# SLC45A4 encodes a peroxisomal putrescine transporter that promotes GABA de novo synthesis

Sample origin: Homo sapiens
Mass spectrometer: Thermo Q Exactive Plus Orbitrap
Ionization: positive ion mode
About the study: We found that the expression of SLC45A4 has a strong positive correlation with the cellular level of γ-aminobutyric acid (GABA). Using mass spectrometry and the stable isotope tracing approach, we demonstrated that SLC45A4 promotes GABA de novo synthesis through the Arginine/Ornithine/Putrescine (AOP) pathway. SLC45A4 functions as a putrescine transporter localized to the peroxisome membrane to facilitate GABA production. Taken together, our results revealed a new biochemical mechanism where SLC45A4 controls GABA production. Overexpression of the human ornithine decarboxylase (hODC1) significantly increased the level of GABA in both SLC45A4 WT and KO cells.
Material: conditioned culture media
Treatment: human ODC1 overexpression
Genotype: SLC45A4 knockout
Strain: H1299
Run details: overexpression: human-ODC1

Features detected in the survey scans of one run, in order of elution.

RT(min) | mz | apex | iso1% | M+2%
6.16 | 896.002 | 2.2e5 | - | -
6.16 | 631.005 | 2.1e5 | - | -
6.16 | 166.017 | 1.2e5 | - | -
6.16 | 655.467 | 1.1e5 | - | -
6.17 | 604.922 | 2.3e5 | - | -
6.17 | 498.990 | 2.2e5 | - | -
6.17 | 543.999 | 2.1e5 | - | -
6.17 | 602.485 | 1.9e5 | - | -
6.17 | 984.923 | 1.8e5 | - | -
6.17 | 437.236 | 1.8e5 | - | -
6.17 | 584.975 | 1.3e5 | - | -
6.17 | 206.040 | 1.3e5 | - | -
6.17 | 350.796 | 2.4e5 | - | -
6.17 | 686.436 | 2.1e5 | - | -
6.17 | 802.018 | 1.8e5 | - | -
6.17 | 643.486 | 1.7e5 | - | -
6.17 | 681.994 | 1.3e5 | - | -
6.18 | 789.949 | 2.3e5 | - | -
6.18 | 744.978 | 2.1e5 | - | -
6.18 | 404.973 | 2.3e5 | - | -
6.18 | 934.967 | 2.2e5 | - | -
6.18 | 351.211 | 2.2e5 | - | -
6.18 | 806.990 | 2.0e5 | - | -
6.18 | 830.952 | 1.9e5 | - | -
6.18 | 810.917 | 1.7e5 | - | -
6.18 | 891.942 | 1.3e5 | - | -
6.18 | 597.511 | 1.1e5 | - | -
6.18 | 509.292 | 9.0e4 | - | -
6.19 | 765.989 | 2.5e5 | - | -
6.19 | 809.441 | 2.2e5 | - | -
6.19 | 900.976 | 2.2e5 | - | -
6.19 | 543.942 | 1.9e5 | - | -
6.19 | 353.976 | 1.8e5 | - | -
6.19 | 953.952 | 1.6e5 | - | -
6.19 | 760.930 | 1.5e5 | - | -
6.19 | 949.486 | 1.3e5 | - | -
6.19 | 707.946 | 2.4e5 | - | -
6.19 | 139.123 | 1.8e5 | - | -
6.19 | 570.958 | 1.3e5 | - | -
6.19 | 187.126 | 1.3e5 | - | -
6.19 | 633.942 | 1.3e5 | - | -
6.19 | 469.449 | 1.2e5 | - | -
6.19 | 256.962 | 1.2e5 | - | -
6.20 | 656.913 | 2.5e5 | - | -
6.20 | 908.483 | 2.4e5 | - | -
6.20 | 879.463 | 2.1e5 | - | -
6.20 | 842.932 | 1.9e5 | - | -
6.20 | 850.442 | 1.7e5 | - | -
6.20 | 778.470 | 1.5e5 | - | -
6.20 | 432.719 | 1.4e5 | - | -
6.20 | 581.462 | 1.3e5 | - | -
6.20 | 786.986 | 1.0e5 | - | -
6.20 | 584.944 | 2.1e5 | - | -
6.20 | 82.027 | 1.9e5 | - | -
6.20 | 756.952 | 1.9e5 | - | -
6.20 | 600.018 | 1.3e5 | - | -
6.20 | 123.003 | 1.1e5 | - | -
6.21 | 322.970 | 1.6e5 | - | -
6.21 | 493.013 | 1.3e5 | - | -
6.21 | 645.435 | 1.9e5 | - | -
6.21 | 528.479 | 1.8e5 | - | -
6.21 | 914.902 | 1.7e5 | - | -
6.21 | 532.952 | 1.5e5 | - | -
6.21 | 687.913 | 1.3e5 | - | -
6.21 | 874.894 | 1.2e5 | - | -
6.21 | 604.955 | 1.0e5 | - | -
6.22 | 719.928 | 1.4e5 | - | -
6.22 | 569.969 | 2.4e5 | - | -
6.22 | 107.967 | 2.4e5 | - | -
6.22 | 809.939 | 2.3e5 | - | -
6.22 | 748.949 | 2.3e5 | - | -
6.22 | 902.921 | 2.2e5 | - | -
6.22 | 189.970 | 2.1e5 | - | -
6.22 | 787.958 | 2.0e5 | - | -
6.22 | 614.954 | 1.8e5 | - | -
6.22 | 533.909 | 1.8e5 | - | -
6.22 | 532.464 | 1.4e5 | - | -
6.22 | 518.014 | 1.4e5 | - | -
6.22 | 323.003 | 9.6e4 | - | -
6.23 | 498.956 | 2.5e5 | - | -
6.23 | 358.945 | 2.2e5 | - | -
6.23 | 350.791 | 1.8e5 | - | -
6.23 | 943.923 | 1.8e5 | - | -
6.23 | 408.960 | 1.7e5 | - | -
6.23 | 632.928 | 1.2e5 | - | -
6.23 | 345.988 | 1.2e5 | - | -
6.23 | 190.003 | 9.3e4 | - | -
6.23 | 646.912 | 2.4e5 | - | -
6.23 | 615.912 | 2.2e5 | - | -
6.23 | 252.981 | 1.8e5 | - | -
6.23 | 492.908 | 1.7e5 | - | -
6.23 | 104.108 | 1.4e5 | - | -
6.23 | 742.966 | 1.3e5 | - | -
6.23 | 104.009 | 1.1e5 | - | -
6.23 | 304.074 | 1.0e5 | - | -
6.23 | 105.061 | 9.9e4 | - | -
6.24 | 269.142 | 2.5e5 | - | -
6.24 | 674.943 | 2.5e5 | - | -
6.24 | 832.900 | 2.5e5 | - | -
6.24 | 130.958 | 2.4e5 | - | -
